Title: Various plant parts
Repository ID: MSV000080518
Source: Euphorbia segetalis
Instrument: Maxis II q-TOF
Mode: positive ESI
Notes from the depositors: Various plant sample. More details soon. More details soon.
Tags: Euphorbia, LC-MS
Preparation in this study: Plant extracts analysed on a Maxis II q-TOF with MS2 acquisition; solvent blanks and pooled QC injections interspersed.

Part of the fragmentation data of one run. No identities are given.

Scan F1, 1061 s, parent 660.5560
95.0849	5
109.1012	4
111.0800	9
123.1166	4
149.1313	3
163.1481	3
165.1279	4
177.1629	2
179.1427	4
191.1790	2
193.1597	2
205.1958	15
217.1951	2
219.2113	4
385.3484	100
386.3510	16
443.3158	4
660.5555	7

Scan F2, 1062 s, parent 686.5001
207.1166	2
225.1253	2
253.1178	2
267.1763	10
277.1597	5
285.1882	2
295.1703	29
296.1743	4
313.1815	100
313.2423	3
314.1834	11
355.2854	3
395.2196	3

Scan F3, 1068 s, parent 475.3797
145.0275	5
177.0550	96
178.0583	8
195.0660	100
196.0687	8
475.3796	20

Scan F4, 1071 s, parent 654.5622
95.0844	3
165.1269	3
190.1222	6
192.1394	10
236.1273	3
245.2272	4
263.2368	6
264.1239	100
265.1266	24
282.1345	49
283.1368	14
313.2747	5
337.2746	32
338.2766	5
339.2904	48
340.2943	5
394.2596	10
395.2614	3
601.5213	36
602.5231	9
619.5331	17
620.5289	4

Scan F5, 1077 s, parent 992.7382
79.0551	51
81.0692	83
91.0545	87
93.0697	82
95.0849	72
97.0662	59
105.0686	73
107.0846	100
109.1006	85
119.0851	61
121.1004	97
135.1171	90
147.1181	71
149.0975	49
149.1336	69
229.1489	50
261.2232	50
273.1847	65
339.2882	67
493.3876	89
599.5014	55
992.7427	98

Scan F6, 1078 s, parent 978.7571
81.0707	53
95.0856	98
109.0997	92
119.0858	51
121.0999	75
133.1000	49
135.1154	52
147.1162	60
149.1310	55
159.1160	57
229.1402	47
245.2238	50
259.2067	100
261.2218	65
263.2355	86
275.2011	64
491.3728	78
531.4116	76
595.4693	56
599.5060	59
611.4659	47
875.7061	77

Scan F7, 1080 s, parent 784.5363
83.0481	5
161.0940	5
175.0737	3
189.0930	2
201.0921	3
227.1059	7
233.1322	6
237.1620	4
247.1484	5
251.1443	5
265.1581	16
267.1379	2
267.1732	2
275.1397	11
283.1685	8
293.1539	33
294.1582	4
311.1651	100
312.1677	10
393.2078	11
411.2189	14
511.2693	17

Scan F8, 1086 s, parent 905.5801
81.0735	1
95.0839	1
117.0849	1
147.0406	1
157.0941	1
165.1233	2
191.1709	1
215.1756	1
229.1820	1
241.1581	1
257.1917	1
259.2069	1
275.1972	1
299.1497	1
377.2532	1
509.3382	1
567.3276	1
626.2789	2
627.2900	14
628.2835	4
820.6589	1
905.5790	100

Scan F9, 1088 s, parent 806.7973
85.1012	2
171.1372	3
185.1528	3
199.1683	3
213.1850	3
227.2001	3
241.2160	3
255.2310	4
269.2484	4
283.2638	3
297.2793	3
311.2946	2
325.3105	2
359.3680	2
377.3784	21
378.3817	3
395.3900	100
396.3930	13
412.4155	10
413.3794	25

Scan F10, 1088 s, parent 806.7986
185.1532	2
199.1691	2
213.1838	2
227.2005	2
241.2165	2
255.2319	3
269.2480	3
283.2624	2
297.2787	2
311.2946	2
377.3792	15
395.3909	100
396.3933	11
412.4154	10
413.3790	21

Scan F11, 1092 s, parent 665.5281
81.0724	17
107.0841	17
109.1028	39
121.0998	16
133.1000	23
135.1135	28
145.0985	22
149.1301	28
161.1312	26
173.0979	20
177.1226	17
191.1036	33
203.1820	18
223.1668	42
229.1520	16
241.2150	33
275.1971	65
276.2036	23
294.1309	17
423.3615	17
424.3664	100
425.3738	23

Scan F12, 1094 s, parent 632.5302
81.0698	2
95.0852	3
109.1005	3
121.0999	2
135.1157	3
149.1316	3
163.1470	3
243.2103	4
259.2057	3
261.2220	15
263.2367	5
317.2468	2
333.2410	3
335.2601	97
336.2617	9
337.2759	100
338.2776	9
339.2907	3
597.4880	26
598.4905	6
615.4996	27
616.5004	5

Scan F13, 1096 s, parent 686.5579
95.0848	8
109.0993	11
123.1128	5
137.0971	5
139.1106	10
155.1428	5
181.1559	7
239.2352	7
245.2258	8
263.2375	34
279.2286	12
348.2189	5
355.2843	100
355.3344	6
356.2883	13
379.2832	79
380.2874	11
383.3280	8
395.2778	41
575.4958	11
591.4932	11
686.5576	8

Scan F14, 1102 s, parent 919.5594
93.0733	2
175.1360	3
177.0535	2
203.1790	2
233.1947	3
243.1885	2
275.1982	2
317.2434	2
575.2838	5
593.2688	5
606.2981	5
609.2280	15
609.2767	6
610.2383	9
641.2631	25
642.2712	6
690.2991	3
691.3085	20
691.3992	3
692.3024	4
911.1167	2
919.5519	100

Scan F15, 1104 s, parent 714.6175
95.0840	6
109.0976	5
127.1094	6
147.1158	6
187.1474	6
189.1612	11
191.1832	5
256.1742	16
257.1724	8
261.2172	7
263.2350	5
267.1555	5
278.2480	18
279.2366	8
393.3471	17
526.4450	6
540.4547	9
662.6129	33
663.6130	5
680.6134	100
680.6951	8
681.6241	25

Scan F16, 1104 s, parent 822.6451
109.1002	8
121.0986	9
139.1090	8
163.1108	10
163.1463	8
181.1225	87
243.2118	8
255.1565	9
259.2017	8
261.2215	43
277.2158	25
489.3530	14
493.3863	100
494.3860	7
505.3520	23
515.3729	40
516.3749	7
531.3669	26
573.4832	6
589.4805	7
615.4975	11
771.6083	12

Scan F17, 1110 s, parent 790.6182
95.0844	4
109.0634	3
109.1003	4
133.0990	4
135.1154	5
147.1180	4
157.1012	4
159.1153	5
161.1300	4
187.1503	3
201.1657	4
215.1766	3
299.2731	5
317.2822	17
383.3630	3
393.3507	17
394.3510	4
395.3654	74
395.4193	4
396.3687	14
411.3616	100
412.3649	16

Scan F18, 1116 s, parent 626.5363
93.0688	4
105.0698	3
107.0866	3
119.0843	4
121.0999	5
133.0996	6
135.1152	4
147.1150	6
149.1308	4
157.0999	5
159.1155	4
161.1294	4
163.1467	5
175.1104	6
175.1472	4
177.1275	4
193.1209	5
221.1519	3
241.1945	4
259.2043	11
291.2316	100
292.2349	10

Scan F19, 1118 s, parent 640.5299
95.0878	4
107.0866	5
109.0992	13
123.1146	6
127.1117	9
137.1312	6
151.1409	5
155.1049	11
177.1663	28
191.1777	16
197.1164	96
198.1212	6
203.1786	10
205.1946	14
215.1268	75
217.1908	5
219.2136	6
231.2061	11
259.2397	8
271.2373	4
409.3812	100
410.3855	16

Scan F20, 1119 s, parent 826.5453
83.0502	21
187.0758	6
195.1125	9
211.0751	5
265.1576	24
275.1443	8
283.1637	9
293.1525	100
294.1569	14
295.1660	5
311.1630	59
353.1696	29
354.1806	6
375.1977	7
393.2029	68
411.2216	8
453.2239	8
531.3759	7
549.3994	26
553.2657	11
649.4492	15
749.4940	7

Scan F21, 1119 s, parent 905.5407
87.0448	2
95.0864	1
173.1235	1
175.1300	1
176.1126	1
211.2024	1
223.7468	1
273.1817	1
462.2003	1
494.2188	1
517.2275	3
521.2288	1
522.2219	6
550.2479	1
577.2293	2
577.3207	1
578.2503	1
607.2410	1
608.2659	17
609.2675	3
637.2520	1
905.5356	100

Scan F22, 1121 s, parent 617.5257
81.0698	5
121.0964	4
133.0992	4
135.1140	4
159.1130	8
173.0936	9
185.0956	6
196.0968	9
198.1027	5
201.1353	6
225.1583	4
227.1443	20
241.1587	13
255.2103	8
283.2039	100
284.2065	40
284.2447	5
301.2135	19
302.2156	6
343.2224	5
344.2316	6
399.3169	5

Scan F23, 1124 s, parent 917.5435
474.2041	2
506.2328	1
529.2213	1
533.2195	1
534.2246	8
535.2291	1
547.2336	1
561.2452	1
562.2555	2
588.2275	1
589.2463	6
590.2465	1
592.2591	1
607.2552	1
619.2540	1
620.2604	12
621.2669	3
649.2629	1
899.5397	1
900.5206	1
901.5352	1
917.5374	100

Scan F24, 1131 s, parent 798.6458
95.0854	4
109.0999	14
155.1047	9
173.1168	5
229.1401	6
245.2249	4
263.2360	16
279.2279	7
383.2432	6
467.3700	100
467.4365	5
468.3726	16
491.3707	60
491.4288	4
492.3749	12
507.3662	36
508.3648	8
575.5004	23
576.5042	5
591.4951	17
592.4960	5
798.6401	36

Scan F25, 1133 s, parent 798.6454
109.0997	14
121.0994	5
123.1150	4
139.1100	9
155.1073	7
173.1158	6
229.1411	8
245.2253	6
263.2366	17
279.2328	11
467.3710	100
468.3726	17
491.3719	77
492.3744	11
502.3626	7
503.3574	5
507.3653	42
508.3716	7
575.4991	23
591.4974	20
592.4985	5
798.6382	44

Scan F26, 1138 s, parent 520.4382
105.0317	4
123.0426	16
145.0272	5
177.0530	92
178.0556	6
195.0640	100
196.0656	6
485.4298	4
503.4053	43
504.4084	8

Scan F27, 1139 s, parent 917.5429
529.2268	9
530.2220	3
589.2413	100
590.2460	23
675.2736	14
676.2728	4
883.5228	4
917.5344	91

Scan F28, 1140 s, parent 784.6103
95.0847	3
109.1000	7
121.0986	5
135.1170	4
143.1046	3
149.1304	4
155.1048	6
173.1208	5
211.1673	2
229.1440	3
259.2032	3
261.2202	17
317.2467	3
335.2566	2
487.3355	3
489.3545	100
490.3592	20
595.4675	26
596.4717	7
767.5778	7
768.5853	3
784.6046	35

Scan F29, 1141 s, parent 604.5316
81.0685	5
93.0685	6
95.0847	8
107.0841	7
109.0997	5
121.0994	19
133.0997	28
135.1148	19
147.1153	6
149.1305	25
159.1149	28
163.1466	11
171.1150	7
173.1302	15
175.1450	7
185.1305	7
195.1366	5
199.1467	6
241.1927	12
259.2034	19
277.2146	100
278.2179	9

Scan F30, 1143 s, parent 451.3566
111.1137	1
125.1318	2
161.1331	1
171.0740	2
185.0936	5
186.0984	1
187.0740	29
197.0915	4
199.0711	1
209.0940	2
211.1054	3
223.1068	2
225.1271	5
227.1084	4
241.1167	3
241.1352	2
311.1917	1
325.2156	2
339.2298	1
433.3504	6
434.3490	1
451.3538	100

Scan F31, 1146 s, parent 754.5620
109.0989	4
135.1152	2
149.1303	2
151.1096	5
163.1452	3
189.1624	2
201.1625	2
203.1777	4
217.1924	2
229.1931	3
267.1729	5
277.1530	3
295.1667	18
313.1778	100
314.1804	10
325.2840	4
395.3638	3
407.3652	11
425.3748	5
463.2820	2

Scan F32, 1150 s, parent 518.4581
95.0841	3
97.0997	2
105.0324	74
106.0362	4
109.0998	3
111.1151	2
123.0433	3
123.1148	3
137.1304	2
267.2651	5
361.3799	4
379.3911	76
380.3944	14
501.4270	100
502.4296	23

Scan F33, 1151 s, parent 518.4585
105.0324	44
106.0361	2
109.0999	3
267.2662	3
361.3809	3
379.3918	53
380.3941	10
501.4283	100
502.4299	17

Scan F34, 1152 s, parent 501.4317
81.0719	2
95.0856	4
97.1001	3
105.0322	89
106.0358	6
109.0995	7
111.1157	4
123.0435	4
123.1151	4
137.1318	2
229.1439	2
267.2687	7
361.3807	5
379.3905	100
380.3920	19
501.4256	84

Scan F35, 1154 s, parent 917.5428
561.2463	15
562.2496	3
589.2398	100
590.2419	21
675.2737	6
917.5319	57

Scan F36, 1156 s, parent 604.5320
81.0696	5
93.0691	5
107.0843	4
109.0994	4
121.0993	5
123.1154	12
133.0987	4
147.1154	6
149.1306	7
161.1310	4
163.1458	12
171.1142	4
179.1052	4
193.1201	6
207.1364	16
217.1929	10
221.1505	7
231.1721	4
241.1932	9
259.2029	12
277.2145	100
278.2171	11

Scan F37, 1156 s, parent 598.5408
71.0853	9
83.0843	2
95.0837	7
99.0787	67
109.1017	3
111.1171	3
123.1135	5
135.1165	2
175.1437	3
193.1560	3
211.2027	39
212.2084	4
223.2058	11
255.2281	3
301.2502	4
321.2772	43
322.2799	5
353.3036	100
354.3064	12
433.4044	5
437.3611	3
465.4252	9

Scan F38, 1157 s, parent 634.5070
111.1148	18
113.1299	7
129.1251	3
149.0211	100
150.0232	4
167.0323	20
213.1114	2
229.2178	2
261.1494	2
277.1422	5
279.1547	7
289.2127	3
307.2215	4
339.3202	3
389.2672	9

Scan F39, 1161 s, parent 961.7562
81.0682	41
93.0696	48
95.0841	89
107.0840	49
109.0995	74
119.0850	52
121.1001	81
133.0991	45
135.1150	70
149.1311	57
161.1284	40
261.2186	100
262.2186	43
263.2338	47
277.2132	53
489.3539	77
490.3527	43
491.3679	58
531.4036	41
613.4695	58
614.4753	54
961.7462	43

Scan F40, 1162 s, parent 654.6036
95.0849	5
97.1003	2
107.0849	3
109.0993	4
147.1168	3
197.1126	4
245.2244	5
262.2507	21
263.2355	8
280.2597	40
281.2663	5
298.2721	16
316.2805	5
356.3514	10
398.3572	5
423.3962	6
600.5610	4
618.5768	16
619.5762	5
636.5865	90
637.5895	25
654.5967	100

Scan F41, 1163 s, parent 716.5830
95.0844	5
109.0991	6
135.0787	7
149.0932	9
183.1722	24
239.1769	4
253.1913	4
257.1892	4
271.2053	4
281.1878	20
299.1967	29
317.2084	55
318.2151	6
385.3405	4
457.3670	9
471.3451	19
481.3628	16
499.3738	100
499.4362	5
500.3767	18
517.3844	10
699.5510	11

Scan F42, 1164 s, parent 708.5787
111.0419	3
137.0587	19
147.1136	2
149.1311	4
203.1412	5
231.1718	5
249.1807	8
277.1765	100
278.1817	14
295.1887	5
351.2129	57
352.2195	7
397.3620	48
397.4090	5
398.3658	9
452.3313	3
453.3305	4
459.3750	2
521.4586	3
673.5320	76
673.6154	3
674.5393	20

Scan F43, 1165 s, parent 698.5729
109.0996	16
123.1131	7
189.1622	7
193.1610	6
199.1446	7
201.1611	8
203.1751	9
205.1939	19
219.1728	8
231.1656	6
281.1907	6
299.2017	6
317.2039	10
395.3592	8
405.3481	31
423.3587	100
423.4087	6
424.3628	16
425.3378	6
453.3333	13
471.3376	5
499.3723	10

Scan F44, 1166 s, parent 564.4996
81.0687	9
95.0838	14
109.0993	8
123.1144	7
135.1147	4
137.1308	8
149.1302	3
151.1458	9
159.1163	4
163.1450	5
165.1620	5
173.1306	8
177.1246	8
177.1615	5
191.1396	6
209.1525	6
223.1666	5
237.1817	3
243.2079	15
261.2190	19
293.2453	100
294.2478	11

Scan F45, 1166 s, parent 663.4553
95.0897	2
117.0929	2
191.1760	2
365.2647	3
439.2037	2
495.2630	18
496.2594	3
551.3242	43
552.3246	11
607.3866	75
608.3919	14
663.4460	100

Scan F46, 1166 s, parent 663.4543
439.2029	3
495.2585	22
496.2632	4
551.3229	50
552.3263	13
607.3853	76
608.3913	18
663.4476	100

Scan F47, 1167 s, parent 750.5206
87.0554	3
88.0753	100
89.0816	3
111.1168	2
137.1012	2
147.1109	3
161.1320	5
175.1306	7
229.2067	3
255.2353	2
257.1904	3
275.1960	16
276.2050	4
291.1931	11
551.3180	3
607.3881	10
654.5884	2
663.4467	47
664.4435	15
750.5115	50

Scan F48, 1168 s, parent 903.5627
117.0956	1
123.1131	1
229.1466	1
487.2416	1
515.2370	3
575.2607	22
576.2626	5
593.2692	1
593.3184	1
624.2570	1
625.2642	1
635.2907	1
636.2801	1
660.2808	1
661.2942	17
662.3061	3
869.5283	1
870.6198	1
885.5496	4
886.5693	2
903.5525	100

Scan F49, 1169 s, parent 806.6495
95.0834	13
171.1153	14
185.1279	27
211.2029	83
212.2057	8
257.1862	75
271.2263	16
273.1797	21
275.1968	15
281.1878	68
282.1901	9
315.1924	39
333.2013	12
485.3946	100
486.3967	17
501.3855	12
501.3953	12
509.3963	14
525.3860	29
526.3975	8
543.3995	26
771.5999	8

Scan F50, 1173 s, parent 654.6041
121.1003	3
133.0984	4
135.1160	5
203.1824	3
245.2229	4
262.2498	20
263.2354	12
280.2606	44
281.2627	4
291.2289	5
298.2708	19
299.2729	3
316.2815	5
356.3486	8
398.3592	5
423.3933	4
618.5735	17
619.5785	4
636.5835	91
636.6619	5
637.5896	19
654.5953	100

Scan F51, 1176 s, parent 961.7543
81.0693	75
93.0682	72
95.0843	59
105.0676	46
109.0985	70
119.0833	54
121.0995	100
123.1135	45
133.0985	64
135.1137	81
147.1144	65
149.1297	73
159.1147	50
259.2009	71
261.2171	60
275.1977	83
277.2130	64
339.2845	50
533.4135	57
534.4172	57
600.4979	50
876.7043	45

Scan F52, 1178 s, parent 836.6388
91.0527	4
93.0696	4
95.0844	5
109.0986	4
117.0694	3
121.0963	3
133.1003	3
135.1144	4
147.1161	6
161.1296	7
207.1357	17
261.2181	17
281.1738	6
335.2585	3
541.3839	100
541.4447	7
542.3879	22
595.4631	35
596.4752	8
801.5828	7
802.6187	3
819.6002	16

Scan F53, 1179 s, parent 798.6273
95.0833	5
109.1002	5
121.1001	8
137.1302	6
173.1262	6
241.1410	7
243.2081	5
261.2171	24
263.2329	10
441.3677	7
467.3671	10
468.3686	6
491.3701	5
501.3516	100
502.3561	20
503.3669	100
504.3718	21
597.4763	25
598.4793	5
763.5679	10
781.5862	21
798.6225	12

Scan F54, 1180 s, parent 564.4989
95.0839	7
107.0835	8
121.0987	16
133.0987	27
135.1144	21
139.1089	6
147.1139	12
149.1297	24
159.1140	45
161.1292	6
163.1457	10
171.1145	7
173.1295	27
175.1453	5
185.1300	9
199.1449	10
241.1928	25
259.2028	51
260.2045	6
291.2288	100
292.2336	10
308.2563	5

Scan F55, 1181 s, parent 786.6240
81.0695	4
109.0978	11
121.0999	5
135.1113	4
143.0997	4
155.1066	8
173.1304	6
243.2098	4
261.2180	20
263.2330	8
317.2419	5
337.2698	4
489.3512	89
490.3512	18
491.3668	100
492.3727	20
523.4403	4
597.4776	51
598.4827	16
751.5730	7
769.5839	13
770.5892	4

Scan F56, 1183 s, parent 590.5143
93.0680	8
95.0840	9
107.0829	10
121.0987	25
131.0833	8
133.0993	38
135.1142	24
139.1091	8
145.0986	7
147.1138	10
149.1299	32
159.1141	46
161.1295	7
163.1454	13
171.1147	8
173.1293	37
185.1298	9
199.1456	13
241.1906	24
259.2018	43
291.2288	100
292.2307	11

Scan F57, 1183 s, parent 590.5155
93.0683	7
95.0837	6
107.0842	7
109.0995	6
121.0986	15
133.0987	31
135.1144	21
139.1091	6
147.1141	11
149.1299	28
159.1143	44
161.1298	6
163.1454	12
171.1145	7
173.1299	30
175.1444	6
185.1298	9
199.1451	8
241.1919	23
259.2028	44
291.2293	100
292.2316	10

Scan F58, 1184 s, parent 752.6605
71.0855	15
85.0999	21
97.0994	9
99.1149	12
101.0946	10
113.1303	16
117.0885	40
127.1457	11
141.1611	19
155.1775	20
169.1917	16
175.1298	21
183.2072	16
233.1721	13
253.2867	52
311.3269	78
312.3304	11
369.3686	79
370.3735	13
427.4081	16
735.6263	28
752.6513	100

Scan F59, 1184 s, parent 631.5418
85.0947	9
96.0900	9
97.1040	13
136.1227	14
149.1266	10
151.1459	11
173.1115	12
177.0886	9
197.1180	15
213.1801	9
215.1329	11
267.2293	16
275.1907	9
281.2461	100
281.2986	11
282.2506	22
312.1616	10
356.2931	9
409.3760	9
521.3127	9
538.5595	9
613.4618	13

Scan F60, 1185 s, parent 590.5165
93.0686	5
95.0835	5
107.0839	5
121.0992	12
133.0993	20
135.1147	15
139.1095	6
147.1149	7
149.1305	17
159.1142	32
161.1292	5
163.1455	9
171.1140	6
173.1300	24
175.1449	5
185.1295	6
199.1452	7
241.1915	19
259.2030	42
291.2297	100
292.2326	10
308.2554	5
